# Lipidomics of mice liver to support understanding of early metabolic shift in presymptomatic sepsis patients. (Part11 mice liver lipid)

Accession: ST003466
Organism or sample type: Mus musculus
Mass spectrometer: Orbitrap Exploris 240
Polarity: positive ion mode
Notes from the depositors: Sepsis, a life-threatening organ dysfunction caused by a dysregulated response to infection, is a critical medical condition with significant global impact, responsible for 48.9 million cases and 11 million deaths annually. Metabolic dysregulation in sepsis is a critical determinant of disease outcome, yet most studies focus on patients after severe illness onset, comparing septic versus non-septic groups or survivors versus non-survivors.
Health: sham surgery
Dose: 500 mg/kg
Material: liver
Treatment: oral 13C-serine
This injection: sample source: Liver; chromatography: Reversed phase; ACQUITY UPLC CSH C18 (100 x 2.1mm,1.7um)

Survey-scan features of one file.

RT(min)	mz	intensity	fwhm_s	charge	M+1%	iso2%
6.46	760.201	9.8e5	7	1	75	61
6.46	522.150	4.2e5	7	-	-	-
6.47	788.232	2.4e5	6	1	76	63
6.48	892.258	3.7e5	8	1	84	69
6.49	519.139	3.4e5	8	-	-	-
6.51	774.252	2.6e5	8	-	-	-
6.51	841.197	2.0e5	5	-	-	-
6.51	746.221	1.9e5	8	-	-	-
6.51	368.425	1.9e5	3	-	-	-
6.52	593.158	3.3e5	5	1	53	-
6.52	777.332	2.8e5	5	-	-	-
6.52	684.203	2.8e5	9	-	-	-
6.52	228.105	2.2e5	18	-	-	-
6.53	711.166	1.4e6	7	1	34	-
6.53	652.146	1.2e6	7	-	-	-
6.53	769.140	6.4e5	6	1	64	44
6.53	655.194	4.8e5	6	1	62	82
6.53	613.164	3.6e5	6	-	-	-
6.53	786.504	3.0e5	6	-	-	-
6.53	614.160	2.6e5	7	-	-	-
6.53	239.149	2.2e5	10	-	-	-
6.54	563.074	1.7e6	7	1	47	47
6.54	651.145	1.7e6	7	-	-	-
6.54	523.098	2.6e5	8	-	-	-
6.54	791.122	2.4e5	8	-	-	-
6.54	751.177	1.9e5	6	-	-	-
6.55	716.229	1.5e6	7	1	72	47
6.55	653.144	9.6e5	7	1	41	23
6.55	475.003	7.0e5	6	1	43	42
6.55	845.120	3.7e5	8	1	61	-
6.55	438.379	2.6e5	23	-	-	-
6.55	792.576	2.1e5	8	-	-	-
6.56	728.229	2.6e6	7	1	70	-
6.56	579.106	1.2e6	7	1	60	45
6.56	832.583	9.7e5	12	1	60	23
6.56	612.163	6.8e5	7	-	-	-
6.56	360.363	5.5e5	33	-	-	-
6.56	749.257	4.0e5	8	-	-	-
6.56	274.274	2.6e5	15	-	-	-
6.56	727.234	2.3e5	6	-	-	-
